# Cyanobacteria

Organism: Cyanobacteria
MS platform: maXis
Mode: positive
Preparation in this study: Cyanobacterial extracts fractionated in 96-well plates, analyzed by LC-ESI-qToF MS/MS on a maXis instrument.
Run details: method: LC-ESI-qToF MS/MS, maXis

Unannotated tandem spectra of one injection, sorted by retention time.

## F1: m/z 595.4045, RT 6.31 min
155.065 <75.0>; 171.070 <100.0>; 195.108 <61.1>; 199.095 <58.3>; 211.069 <70.8>; 238.951 <52.8>
286.032 <52.8>; 303.152 <55.6>; 310.216 <54.2>; 311.142 <61.1>; 321.952 <70.8>; 355.817 <51.4>
365.217 <61.1>; 406.293 <79.2>; 411.210 <58.3>; 435.216 <55.6>; 451.218 <72.2>; 511.272 <77.8>
513.971 <52.8>; 525.312 <59.7>; 538.308 <51.4>; 539.288 <55.6>; 569.260 <50.0>; 569.311 <52.8>
570.326 <61.1>; 580.312 <68.1>; 592.435 <61.1>; 593.088 <54.2>

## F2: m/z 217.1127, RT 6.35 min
109.101 <56.0>; 116.932 <51.6>; 117.072 <58.2>; 124.043 <70.3>; 125.092 <47.3>; 127.038 <57.2>
131.082 <49.5>; 132.962 <51.6>; 143.095 <61.5>; 153.025 <95.6>; 160.986 <55.0>; 163.078 <51.6>
174.991 <50.6>; 175.009 <55.0>; 175.083 <73.6>; 177.119 <55.0>; 181.055 <47.3>; 183.066 <50.6>
187.076 <56.0>; 188.099 <60.4>; 195.036 <47.3>; 199.070 <91.2>; 199.112 <75.8>; 209.084 <100.0>
211.073 <53.8>; 213.077 <48.4>; 215.093 <49.5>; 215.177 <57.2>

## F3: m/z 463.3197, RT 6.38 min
133.969 <69.0>; 142.055 <62.1>; 199.098 <75.9>; 228.132 <62.1>; 280.002 <82.8>; 295.174 <62.1>
323.191 <72.4>; 331.172 <84.5>; 337.178 <67.3>; 351.192 <62.1>; 377.184 <62.1>; 392.194 <62.1>
405.227 <67.3>; 430.198 <60.4>; 460.301 <100.0>; 461.281 <53.5>

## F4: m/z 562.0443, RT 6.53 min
65.073 <14.9>; 140.052 <81.1>; 142.046 <13.3>; 166.020 <24.9>; 168.015 <20.1>; 168.087 <17.6>
196.009 <21.2>; 220.105 <14.1>; 248.046 <13.6>; 255.087 <30.0>; 289.935 <18.6>; 291.062 <46.6>
294.065 <17.9>; 300.279 <13.6>; 327.045 <40.5>; 329.038 <31.2>; 330.040 <14.4>; 412.118 <19.1>
430.109 <20.4>; 432.107 <14.1>; 468.081 <21.4>; 488.069 <31.2>; 490.067 <29.5>; 521.096 <12.6>
524.040 <32.7>; 526.042 <23.4>; 528.037 <45.8>; 560.020 <100.0>

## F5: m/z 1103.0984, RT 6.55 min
140.052 <7.8>; 291.068 <11.6>; 293.060 <5.5>; 329.040 <12.0>; 431.118 <4.8>; 432.106 <4.4>
433.112 <4.5>; 466.086 <9.1>; 468.085 <7.8>; 469.087 <5.3>; 488.072 <10.7>; 491.073 <4.5>
492.064 <7.8>; 524.047 <13.0>; 525.050 <5.4>; 526.042 <18.8>; 527.052 <7.2>; 528.036 <21.7>
530.036 <6.2>; 560.025 <39.7>; 561.025 <11.5>; 562.020 <100.0>; 563.022 <37.6>; 564.018 <73.7>
565.020 <25.1>; 566.017 <24.9>; 567.020 <12.1>; 568.010 <5.4>

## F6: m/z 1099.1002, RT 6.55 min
140.052 <4.9>; 291.066 <4.5>; 327.044 <7.5>; 329.037 <12.1>; 430.114 <3.4>; 431.114 <4.0>
432.112 <3.9>; 466.089 <5.5>; 467.092 <4.6>; 468.087 <5.6>; 470.095 <6.6>; 488.069 <9.9>
489.076 <4.1>; 524.049 <17.2>; 525.053 <6.3>; 526.044 <25.4>; 527.047 <7.5>; 528.040 <6.2>
529.044 <3.5>; 530.041 <3.4>; 560.023 <74.9>; 561.028 <21.7>; 562.022 <100.0>; 563.023 <37.0>
563.952 <3.4>; 564.016 <59.7>; 565.024 <13.4>; 566.014 <20.6>

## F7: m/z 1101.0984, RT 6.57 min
140.052 <13.5>; 271.168 <8.6>; 293.064 <7.0>; 295.071 <8.1>; 327.040 <20.6>; 331.041 <7.2>
403.658 <7.2>; 430.123 <9.7>; 465.927 <8.1>; 466.092 <12.5>; 468.089 <8.3>; 469.083 <7.0>
492.057 <6.5>; 523.261 <6.7>; 524.041 <31.5>; 525.042 <13.8>; 526.044 <43.1>; 528.042 <17.2>
529.046 <8.2>; 530.031 <8.3>; 560.024 <85.5>; 561.026 <32.5>; 562.020 <100.0>; 563.024 <39.3>
564.019 <83.9>; 565.020 <11.1>; 566.015 <39.3>; 567.024 <9.3>

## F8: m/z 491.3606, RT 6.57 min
110.975 <6.6>; 133.083 <7.7>; 138.030 <9.8>; 179.065 <7.3>; 191.216 <9.1>; 209.184 <5.6>
213.100 <6.8>; 227.227 <7.2>; 253.086 <7.7>; 263.138 <6.1>; 265.148 <61.4>; 265.279 <9.8>
266.155 <24.8>; 271.166 <7.7>; 283.158 <100.0>; 284.165 <12.2>; 301.166 <25.5>; 302.179 <7.5>
407.212 <6.6>; 413.265 <6.1>; 413.383 <6.8>; 436.522 <8.2>; 445.738 <8.6>; 453.291 <8.6>
481.235 <9.3>; 489.214 <7.7>; 489.314 <7.7>; 489.496 <8.2>

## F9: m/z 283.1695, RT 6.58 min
111.107 <28.0>; 121.108 <30.8>; 125.132 <30.8>; 185.029 <34.3>; 205.072 <32.9>; 225.090 <31.5>
239.132 <35.0>; 244.131 <24.5>; 245.102 <29.4>; 265.150 <100.0>; 268.295 <25.2>; 281.122 <51.0>

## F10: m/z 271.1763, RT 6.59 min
86.075 <36.8>; 98.070 <37.6>; 126.099 <55.6>; 143.138 <43.6>; 144.106 <45.3>; 150.145 <36.8>
152.975 <41.9>; 153.122 <37.6>; 154.131 <81.2>; 167.064 <35.9>; 174.065 <46.2>; 176.928 <35.0>
191.180 <93.2>; 192.182 <68.4>; 193.189 <44.5>; 199.007 <41.9>; 200.143 <38.5>; 209.188 <69.3>
210.194 <100.0>; 227.197 <38.5>; 228.206 <70.1>; 230.203 <38.5>; 231.104 <37.6>; 233.114 <43.6>
234.127 <35.0>; 247.081 <41.9>; 255.211 <39.3>; 269.143 <36.8>

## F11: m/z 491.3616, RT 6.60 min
109.100 <8.2>; 168.040 <8.0>; 183.074 <10.7>; 208.124 <8.8>; 217.124 <9.3>; 226.115 <10.3>
229.097 <9.9>; 259.114 <9.1>; 265.147 <68.8>; 266.149 <15.8>; 269.025 <10.5>; 279.203 <10.7>
283.158 <100.0>; 284.156 <20.4>; 300.879 <8.2>; 301.168 <62.9>; 302.168 <15.6>; 335.086 <10.5>
375.217 <8.4>; 421.126 <8.4>; 423.211 <11.2>; 437.241 <8.8>; 450.185 <8.2>; 453.315 <10.7>
454.133 <8.2>; 459.220 <8.6>; 467.095 <8.4>; 489.385 <11.6>

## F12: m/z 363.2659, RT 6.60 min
109.936 <52.9>; 151.073 <59.8>; 167.012 <55.2>; 194.066 <47.1>; 257.135 <48.3>; 259.287 <47.1>
265.149 <29.9>; 281.124 <46.0>; 283.161 <100.0>; 284.162 <43.7>; 286.317 <48.3>; 301.162 <47.1>
303.186 <63.2>; 305.143 <44.8>; 317.215 <50.6>; 321.037 <50.6>; 324.184 <37.9>; 325.158 <41.4>
328.132 <42.5>; 331.230 <47.1>; 361.151 <72.4>; 361.223 <54.0>

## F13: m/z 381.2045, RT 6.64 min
95.082 <56.3>; 109.103 <66.2>; 115.956 <71.2>; 133.113 <70.0>; 154.087 <55.0>; 160.146 <53.8>
162.096 <56.3>; 173.129 <62.5>; 176.077 <95.0>; 183.106 <58.8>; 187.029 <51.3>; 203.178 <53.8>
206.888 <62.5>; 213.103 <78.8>; 221.118 <55.0>; 246.047 <55.0>; 255.148 <52.5>; 255.908 <73.7>
257.115 <65.0>; 277.172 <57.5>; 299.115 <57.5>; 301.141 <57.5>; 301.165 <100.0>; 314.955 <51.3>
363.336 <60.0>; 367.151 <52.5>; 379.204 <72.5>; 379.244 <53.8>

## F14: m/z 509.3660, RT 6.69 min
84.114 <7.7>; 101.004 <8.2>; 133.081 <7.5>; 152.955 <7.2>; 208.138 <7.3>; 235.130 <100.0>
236.135 <19.0>; 239.132 <6.3>; 241.143 <6.8>; 245.090 <7.7>; 256.268 <9.9>; 291.198 <23.8>
291.248 <7.0>; 292.189 <11.6>; 327.228 <8.4>; 329.020 <7.2>; 334.861 <7.2>; 348.203 <7.2>
358.181 <6.5>; 378.277 <6.7>; 428.847 <6.5>; 435.280 <8.2>; 439.158 <6.3>; 450.249 <6.7>
464.210 <7.5>; 491.315 <7.5>; 507.140 <7.5>; 507.322 <32.5>

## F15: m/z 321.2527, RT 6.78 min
125.963 <24.7>; 143.091 <24.7>; 147.115 <39.6>; 153.130 <45.1>; 163.111 <25.8>; 165.171 <35.2>
175.112 <27.5>; 175.146 <63.2>; 177.168 <28.0>; 179.108 <36.2>; 191.144 <26.4>; 199.134 <30.8>
203.180 <30.8>; 221.158 <33.0>; 223.167 <100.0>; 224.118 <25.8>; 259.025 <27.5>; 265.156 <28.0>
275.194 <26.9>; 281.137 <46.1>; 287.125 <28.0>; 299.132 <34.1>; 302.214 <25.8>; 305.249 <75.8>
306.252 <45.6>; 308.113 <32.4>; 319.178 <26.9>; 319.225 <67.6>

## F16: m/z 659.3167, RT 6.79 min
117.115 <37.8>; 246.157 <48.8>; 249.182 <37.0>; 256.954 <38.6>; 305.868 <36.1>; 357.169 <37.8>
399.137 <37.8>; 435.222 <36.1>; 463.663 <36.1>; 476.216 <39.5>; 492.230 <43.7>; 523.120 <42.0>
530.868 <34.4>; 536.274 <51.2>; 537.287 <100.0>; 538.295 <39.5>; 557.212 <69.8>; 562.295 <39.5>
563.295 <38.6>; 565.282 <50.4>; 566.287 <35.3>; 580.307 <35.3>; 585.990 <35.3>; 599.064 <47.9>
621.947 <40.3>; 631.306 <46.2>; 657.193 <43.7>; 657.275 <43.7>

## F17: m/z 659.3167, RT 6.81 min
284.210 <33.6>; 294.162 <26.6>; 345.061 <32.2>; 420.209 <25.9>; 456.177 <30.1>; 461.223 <25.9>
464.323 <28.7>; 476.207 <28.0>; 479.287 <26.6>; 491.237 <26.6>; 509.266 <27.3>; 510.259 <29.4>
519.902 <31.5>; 523.008 <35.0>; 537.290 <100.0>; 538.285 <30.1>; 539.285 <26.6>; 558.237 <33.6>
565.276 <59.4>; 566.287 <44.7>; 566.334 <39.8>; 580.717 <27.3>; 586.221 <34.3>; 598.816 <28.7>
622.344 <27.3>; 631.267 <47.6>; 633.281 <40.5>; 657.351 <51.7>

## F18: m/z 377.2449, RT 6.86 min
153.867 <32.7>; 160.993 <36.3>; 194.122 <38.0>; 261.143 <36.3>; 293.255 <40.7>; 294.183 <31.0>
309.205 <100.0>; 311.194 <38.0>; 342.184 <32.7>; 375.118 <40.7>; 375.224 <51.3>; 375.262 <29.2>

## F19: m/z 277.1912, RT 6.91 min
46.979 <38.8>; 48.928 <36.2>; 96.086 <31.9>; 105.070 <39.4>; 109.100 <33.7>; 119.086 <32.5>
121.102 <100.0>; 125.096 <31.2>; 133.103 <55.6>; 137.061 <47.5>; 143.107 <38.1>; 147.118 <31.2>
149.129 <36.9>; 159.118 <53.1>; 165.097 <32.5>; 173.129 <45.0>; 180.111 <35.6>; 181.121 <80.0>
185.129 <32.5>; 189.123 <51.2>; 193.129 <33.7>; 199.151 <37.5>; 231.176 <70.0>; 233.191 <45.0>
241.194 <46.2>; 249.186 <44.4>; 259.206 <36.2>; 275.114 <56.2>

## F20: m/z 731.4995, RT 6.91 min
321.240 <3.9>; 377.231 <100.0>; 378.231 <19.8>; 379.240 <3.2>

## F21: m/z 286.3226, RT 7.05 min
111.084 <33.8>; 111.120 <37.3>; 117.086 <42.8>; 129.970 <24.1>; 133.083 <37.3>; 137.173 <31.0>
158.020 <26.2>; 158.122 <31.0>; 178.167 <35.9>; 207.052 <30.4>; 220.930 <26.9>; 229.124 <31.0>
237.904 <22.1>; 238.908 <30.4>; 242.895 <27.6>; 247.104 <24.1>; 263.144 <35.2>; 264.026 <28.3>
264.146 <29.7>; 271.119 <31.7>; 282.689 <26.2>; 284.240 <27.6>; 284.294 <55.9>; 284.331 <100.0>

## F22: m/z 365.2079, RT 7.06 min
137.054 <14.6>; 179.071 <39.6>; 199.165 <13.8>; 218.776 <17.7>; 218.820 <18.5>; 218.873 <21.5>
226.950 <19.6>; 233.115 <19.2>; 237.155 <21.9>; 273.217 <13.8>; 277.218 <15.0>; 278.226 <15.8>
279.153 <15.4>; 286.317 <14.6>; 288.318 <21.2>; 293.231 <13.8>; 297.177 <26.1>; 303.041 <16.9>
303.145 <14.6>; 307.133 <17.3>; 308.749 <17.7>; 319.231 <25.4>; 320.891 <16.1>; 347.166 <13.1>
362.340 <15.4>; 362.681 <17.7>; 363.252 <100.0>

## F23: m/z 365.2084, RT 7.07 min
113.058 <12.6>; 142.083 <12.8>; 148.082 <11.1>; 165.071 <12.8>; 176.138 <11.6>; 179.070 <12.3>
187.065 <13.5>; 191.140 <11.1>; 227.954 <11.1>; 231.029 <13.8>; 251.083 <13.3>; 263.083 <10.1>
264.191 <11.3>; 277.222 <10.1>; 286.314 <10.1>; 291.166 <10.6>; 293.174 <14.3>; 297.180 <33.0>
298.181 <9.9>; 308.138 <11.8>; 319.235 <11.3>; 320.154 <10.8>; 323.897 <12.8>; 326.247 <11.1>
362.700 <10.1>; 363.165 <48.5>; 363.207 <10.6>; 363.254 <100.0>

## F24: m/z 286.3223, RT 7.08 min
78.090 <85.0>; 103.954 <88.3>; 137.096 <81.7>; 153.135 <71.7>; 154.132 <80.0>; 178.957 <63.3>
198.957 <61.7>; 203.111 <63.3>; 211.074 <88.3>; 211.135 <70.0>; 220.933 <58.3>; 222.917 <88.3>
241.116 <66.7>; 243.240 <80.0>; 248.197 <65.0>; 266.711 <60.0>; 267.270 <63.3>; 272.254 <100.0>
284.287 <73.3>

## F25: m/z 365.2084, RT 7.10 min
109.097 <14.3>; 117.089 <17.0>; 120.005 <13.9>; 137.108 <18.5>; 158.970 <42.1>; 193.087 <16.2>
243.110 <14.3>; 252.217 <15.4>; 257.145 <14.3>; 265.010 <14.7>; 265.211 <17.8>; 277.219 <14.3>
286.314 <13.5>; 297.169 <12.4>; 306.223 <15.1>; 319.227 <29.7>; 329.248 <15.1>; 338.846 <14.7>
347.260 <16.6>; 349.244 <16.2>; 350.279 <16.2>; 362.681 <15.8>; 363.003 <15.4>; 363.163 <37.1>
363.252 <100.0>; 363.309 <11.6>

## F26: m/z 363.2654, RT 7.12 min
134.091 <70.3>; 158.962 <100.0>; 199.151 <71.5>; 226.952 <97.6>; 232.808 <56.0>; 233.118 <52.4>
237.103 <67.9>; 242.927 <46.5>; 279.163 <50.0>; 286.307 <98.8>; 287.308 <44.1>; 293.051 <44.1>
296.896 <44.1>; 305.161 <47.6>; 337.269 <67.9>; 337.353 <57.2>; 357.018 <42.9>; 361.108 <33.3>
361.162 <51.2>; 361.240 <40.5>

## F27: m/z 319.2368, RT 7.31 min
109.105 <23.9>; 137.094 <18.7>; 147.115 <23.9>; 151.071 <19.6>; 193.120 <20.6>; 209.113 <18.2>
245.885 <16.7>; 263.157 <22.0>; 266.181 <25.4>; 276.914 <23.4>; 279.051 <19.1>; 281.186 <19.6>
286.223 <26.3>; 286.277 <22.5>; 297.177 <19.1>; 315.222 <26.3>; 317.084 <14.8>; 317.119 <34.4>
317.163 <23.9>; 317.207 <100.0>; 317.277 <20.1>

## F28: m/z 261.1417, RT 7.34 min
123.114 <47.0>; 128.949 <48.2>; 135.003 <43.4>; 143.043 <47.0>; 162.111 <54.2>; 208.081 <47.0>
237.109 <42.2>; 238.075 <74.7>; 244.157 <51.8>; 256.068 <51.8>; 258.099 <48.2>; 259.081 <100.0>
259.110 <71.1>; 259.215 <37.4>; 259.282 <50.6>

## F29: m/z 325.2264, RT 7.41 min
109.095 <58.6>; 135.116 <51.2>; 197.048 <56.1>; 213.182 <51.2>; 224.897 <61.0>; 225.079 <52.4>
251.087 <45.1>; 277.182 <50.0>; 279.224 <51.2>; 285.277 <43.9>; 286.308 <51.2>; 287.319 <50.0>
304.030 <46.3>; 312.109 <59.8>; 323.261 <100.0>

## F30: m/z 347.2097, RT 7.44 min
105.071 <49.4>; 125.094 <50.6>; 135.116 <65.8>; 149.097 <48.1>; 184.105 <64.5>; 187.111 <51.9>
215.130 <46.8>; 226.179 <48.1>; 255.069 <69.6>; 263.154 <55.7>; 267.072 <77.2>; 270.295 <67.1>
287.107 <44.3>; 302.035 <69.6>; 303.187 <68.4>; 304.273 <64.5>; 305.148 <51.9>; 307.144 <50.6>
329.241 <49.4>; 330.249 <45.6>; 331.271 <58.2>; 333.323 <55.7>; 343.323 <46.8>; 344.227 <56.9>
345.077 <50.6>; 345.156 <100.0>; 345.182 <63.3>; 345.235 <51.9>

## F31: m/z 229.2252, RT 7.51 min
94.917 <48.8>; 95.091 <74.4>; 101.063 <62.8>; 103.073 <93.0>; 109.101 <75.5>; 111.085 <55.8>
111.124 <72.1>; 115.071 <51.1>; 117.090 <88.3>; 117.110 <61.6>; 121.100 <50.0>; 125.095 <98.9>
131.080 <43.0>; 131.109 <100.0>; 133.111 <54.6>; 139.110 <44.2>; 144.083 <48.8>; 145.124 <97.7>
145.928 <43.0>; 163.936 <53.5>; 167.144 <53.5>; 173.129 <58.1>; 173.157 <54.6>; 187.065 <47.7>
191.179 <55.8>; 209.185 <47.7>; 210.191 <43.0>; 227.092 <36.0>

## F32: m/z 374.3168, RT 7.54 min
95.084 <21.3>; 103.953 <20.8>; 123.965 <29.0>; 127.072 <20.8>; 135.079 <24.6>; 153.015 <22.4>
159.048 <29.0>; 160.984 <24.6>; 162.970 <100.0>; 163.972 <23.5>; 205.035 <25.1>; 218.027 <22.4>
219.045 <21.3>; 220.091 <24.0>; 261.096 <33.9>; 272.206 <27.9>; 273.178 <24.6>; 285.170 <21.9>
294.245 <26.8>; 304.266 <29.5>; 305.100 <24.0>; 310.094 <25.1>; 310.213 <21.3>; 332.231 <25.7>
333.153 <21.9>; 361.289 <25.1>; 365.176 <36.6>; 370.995 <24.0>

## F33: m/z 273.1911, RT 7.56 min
91.053 <9.3>; 95.084 <10.5>; 96.086 <9.1>; 103.075 <9.7>; 109.101 <18.0>; 111.120 <8.7>
136.117 <11.2>; 137.136 <8.9>; 149.128 <9.5>; 159.135 <8.7>; 160.020 <11.0>; 160.144 <17.4>
161.132 <7.9>; 173.132 <8.5>; 177.101 <10.7>; 193.120 <9.7>; 211.130 <8.5>; 212.209 <18.8>
213.208 <8.9>; 227.186 <10.8>; 229.216 <81.6>; 230.220 <100.0>; 231.220 <25.2>; 248.232 <30.2>
251.033 <11.2>; 271.116 <21.1>; 271.159 <8.3>; 271.313 <9.1>

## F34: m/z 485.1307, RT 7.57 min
151.045 <62.9>; 201.086 <65.7>; 202.094 <67.2>; 207.041 <100.0>; 208.033 <54.3>; 209.033 <68.6>
223.065 <64.3>; 225.066 <72.8>; 266.308 <67.2>; 267.156 <78.6>; 273.178 <55.7>; 283.044 <67.2>
285.020 <62.9>; 292.092 <52.9>; 295.913 <67.2>; 301.055 <84.3>; 302.976 <81.5>; 303.177 <72.8>
358.438 <55.7>; 359.245 <60.0>; 367.130 <57.2>; 369.811 <80.0>; 373.110 <62.9>; 385.207 <62.9>
421.239 <71.5>; 424.189 <52.9>; 463.265 <64.3>; 482.261 <100.0>

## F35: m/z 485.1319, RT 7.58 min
109.111 <79.1>; 168.056 <68.7>; 184.886 <71.6>; 197.118 <62.7>; 208.136 <64.2>; 209.033 <71.6>
223.065 <65.7>; 225.040 <62.7>; 264.933 <65.7>; 267.960 <67.2>; 281.867 <62.7>; 287.009 <77.6>
300.083 <76.1>; 308.124 <62.7>; 330.148 <74.7>; 338.297 <68.7>; 356.068 <67.2>; 397.196 <64.2>
415.811 <62.7>; 421.148 <67.2>; 426.076 <65.7>; 436.020 <64.2>; 465.430 <67.2>; 471.262 <80.6>
479.838 <76.1>; 482.478 <68.7>; 482.652 <64.2>; 483.324 <100.0>

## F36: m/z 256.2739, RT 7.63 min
89.015 <100.0>; 105.065 <74.5>; 160.028 <80.4>; 160.908 <96.1>; 191.181 <80.4>; 221.120 <100.0>
254.244 <68.6>

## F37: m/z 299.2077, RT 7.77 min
113.099 <51.6>; 123.083 <51.6>; 125.098 <58.1>; 133.966 <46.2>; 136.117 <54.8>; 142.128 <61.3>
144.984 <53.8>; 153.128 <47.3>; 158.012 <53.8>; 178.164 <45.2>; 187.149 <60.2>; 215.939 <59.1>
219.215 <66.7>; 220.210 <49.4>; 221.229 <48.4>; 237.149 <67.7>; 237.215 <60.2>; 238.224 <100.0>
239.185 <46.2>; 246.232 <57.0>; 251.199 <58.1>; 253.755 <47.3>; 256.084 <47.3>; 258.276 <65.6>
263.270 <57.0>; 272.320 <49.4>; 274.159 <67.7>; 281.249 <78.5>

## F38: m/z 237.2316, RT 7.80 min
93.075 <8.0>; 94.068 <6.2>; 95.084 <7.3>; 97.062 <6.7>; 97.101 <15.8>; 107.085 <6.4>
109.101 <13.3>; 119.085 <6.3>; 121.101 <6.3>; 123.116 <9.9>; 125.098 <6.3>; 125.147 <6.6>
135.118 <22.6>; 137.134 <5.9>; 138.892 <6.2>; 141.128 <8.5>; 149.131 <16.8>; 150.132 <7.4>
154.166 <6.0>; 163.147 <11.9>; 165.161 <6.0>; 195.166 <6.3>; 219.088 <6.6>; 219.211 <100.0>
220.217 <12.9>; 220.242 <7.4>; 221.217 <7.4>; 235.159 <6.4>

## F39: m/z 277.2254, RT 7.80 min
206.997 <44.0>; 235.167 <49.5>; 236.056 <100.0>; 237.216 <49.5>; 239.148 <48.4>; 240.063 <57.1>
275.103 <44.0>; 275.128 <44.0>

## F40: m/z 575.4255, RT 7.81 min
299.195 <100.0>; 300.199 <17.5>

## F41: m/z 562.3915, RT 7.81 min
159.947 <9.1>; 167.986 <8.9>; 168.996 <9.2>; 185.086 <9.4>; 206.071 <9.2>; 220.054 <8.5>
221.046 <8.7>; 228.053 <9.2>; 229.049 <10.3>; 242.016 <9.2>; 251.071 <12.4>; 255.072 <9.6>
256.036 <8.7>; 265.084 <8.9>; 283.102 <14.5>; 294.123 <9.1>; 297.123 <15.0>; 306.140 <20.9>
307.154 <8.5>; 308.145 <100.0>; 309.151 <50.3>; 310.151 <12.2>; 311.191 <13.1>; 312.142 <10.8>
326.153 <18.5>; 327.159 <37.5>; 328.161 <15.0>; 373.278 <9.6>

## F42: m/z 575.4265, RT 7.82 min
145.120 <3.2>; 278.205 <4.9>; 299.196 <100.0>; 300.199 <19.5>; 301.205 <7.0>

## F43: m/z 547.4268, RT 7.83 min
139.105 <3.1>; 158.163 <3.2>; 193.009 <7.0>; 215.098 <3.0>; 227.150 <3.2>; 239.160 <4.0>
277.205 <3.6>; 293.179 <87.2>; 294.181 <19.7>; 296.185 <3.1>; 297.280 <4.2>; 300.007 <4.1>
305.137 <5.7>; 310.957 <3.3>; 311.189 <100.0>; 312.190 <17.8>; 313.196 <4.9>; 315.180 <3.7>
318.288 <3.3>; 324.653 <3.2>; 329.201 <38.5>; 330.208 <5.2>; 545.305 <4.6>

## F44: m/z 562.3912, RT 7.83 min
128.966 <8.0>; 159.010 <8.2>; 182.975 <8.7>; 215.036 <9.9>; 220.056 <8.9>; 228.059 <14.5>
249.148 <8.2>; 252.084 <16.4>; 253.103 <8.3>; 279.110 <16.2>; 283.095 <10.4>; 298.090 <8.9>
299.198 <8.7>; 300.087 <8.2>; 306.147 <18.5>; 307.139 <11.2>; 308.144 <100.0>; 309.149 <43.6>
309.211 <10.7>; 310.142 <11.4>; 311.151 <11.4>; 326.155 <33.5>; 327.162 <18.2>; 340.141 <14.9>
354.114 <8.3>; 394.207 <8.2>; 417.261 <8.7>; 560.374 <11.7>

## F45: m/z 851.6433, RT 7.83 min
140.076 <4.3>; 201.093 <3.8>; 213.103 <4.2>; 287.153 <3.4>; 290.159 <3.7>; 299.195 <100.0>
300.200 <13.1>; 301.198 <3.4>; 313.252 <3.7>; 319.222 <3.4>; 341.224 <3.4>; 351.173 <3.5>
415.146 <3.3>; 416.099 <3.0>; 439.309 <3.1>; 441.292 <3.4>; 471.723 <3.5>; 549.241 <3.5>
562.366 <3.6>; 575.406 <3.4>

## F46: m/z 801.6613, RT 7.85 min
165.978 <6.2>; 179.071 <6.5>; 200.983 <8.8>; 207.092 <7.0>; 260.006 <9.1>; 293.179 <100.0>
294.179 <28.1>; 297.170 <9.0>; 311.189 <80.6>; 312.195 <12.4>; 322.123 <7.9>; 329.195 <36.6>
330.166 <6.4>; 334.206 <7.3>; 361.189 <8.1>; 426.170 <7.0>; 427.242 <6.7>; 432.184 <7.0>
453.291 <6.5>; 469.306 <6.5>; 532.313 <6.2>; 547.261 <7.0>; 547.404 <99.4>; 548.330 <6.7>
548.406 <31.3>; 549.409 <11.2>; 551.398 <12.1>; 561.292 <7.0>

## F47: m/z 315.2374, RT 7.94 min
91.052 <74.6>; 107.969 <55.6>; 133.086 <58.7>; 137.050 <57.1>; 139.107 <60.3>; 149.101 <79.4>
172.096 <74.6>; 173.072 <58.7>; 231.874 <81.0>; 232.914 <60.3>; 245.062 <85.8>; 245.146 <61.9>
247.129 <100.0>; 248.896 <76.2>; 274.881 <58.7>; 277.036 <57.1>; 293.705 <63.5>; 295.180 <63.5>
297.256 <61.9>; 311.188 <81.0>; 313.128 <74.6>; 313.159 <60.3>; 313.186 <60.3>; 313.197 <87.3>
313.269 <66.7>

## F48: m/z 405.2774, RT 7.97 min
107.965 <57.8>; 153.000 <70.3>; 157.098 <68.7>; 194.947 <64.1>; 206.151 <56.3>; 207.138 <64.1>
269.996 <71.9>; 285.177 <59.4>; 287.200 <67.2>; 293.191 <70.3>; 300.190 <57.8>; 319.222 <56.3>
329.187 <56.3>; 335.207 <60.9>; 338.202 <100.0>; 344.171 <54.7>; 345.139 <64.1>; 369.275 <56.3>
371.227 <54.7>; 379.187 <57.8>; 383.154 <59.4>; 397.425 <60.9>; 401.960 <54.7>; 402.324 <54.7>
403.247 <68.7>

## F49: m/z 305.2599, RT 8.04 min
109.099 <18.9>; 121.100 <24.9>; 131.087 <18.7>; 133.102 <18.7>; 137.133 <21.9>; 145.096 <21.9>
147.116 <25.9>; 149.099 <26.6>; 153.090 <36.6>; 161.133 <22.4>; 163.148 <51.0>; 175.145 <24.1>
177.163 <39.1>; 181.122 <35.8>; 187.149 <32.9>; 189.132 <26.4>; 193.124 <46.0>; 195.131 <22.2>
203.138 <24.9>; 207.137 <43.6>; 217.156 <32.9>; 221.154 <100.0>; 235.171 <34.3>; 259.202 <34.1>
269.227 <37.3>; 287.238 <58.7>; 288.241 <35.1>; 303.134 <18.7>

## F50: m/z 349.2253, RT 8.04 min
160.139 <65.7>; 194.158 <65.7>; 220.948 <57.1>; 229.200 <84.3>; 231.183 <50.0>; 333.276 <81.4>
346.275 <51.4>; 347.153 <51.4>; 347.253 <100.0>

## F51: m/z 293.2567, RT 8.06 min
100.075 <11.6>; 140.104 <31.5>; 142.122 <27.7>; 146.847 <14.1>; 149.021 <33.4>; 158.963 <11.6>
160.132 <100.0>; 161.137 <14.5>; 162.135 <14.5>; 167.031 <12.2>; 173.095 <15.7>; 176.140 <14.8>
195.038 <15.1>; 219.065 <12.5>; 227.921 <13.2>; 237.222 <11.6>; 249.176 <14.1>; 251.137 <15.1>
261.102 <11.2>; 265.214 <12.9>; 266.286 <13.2>; 273.217 <46.0>; 273.253 <13.2>; 274.221 <12.5>
291.145 <25.4>; 291.194 <45.0>; 291.231 <10.9>
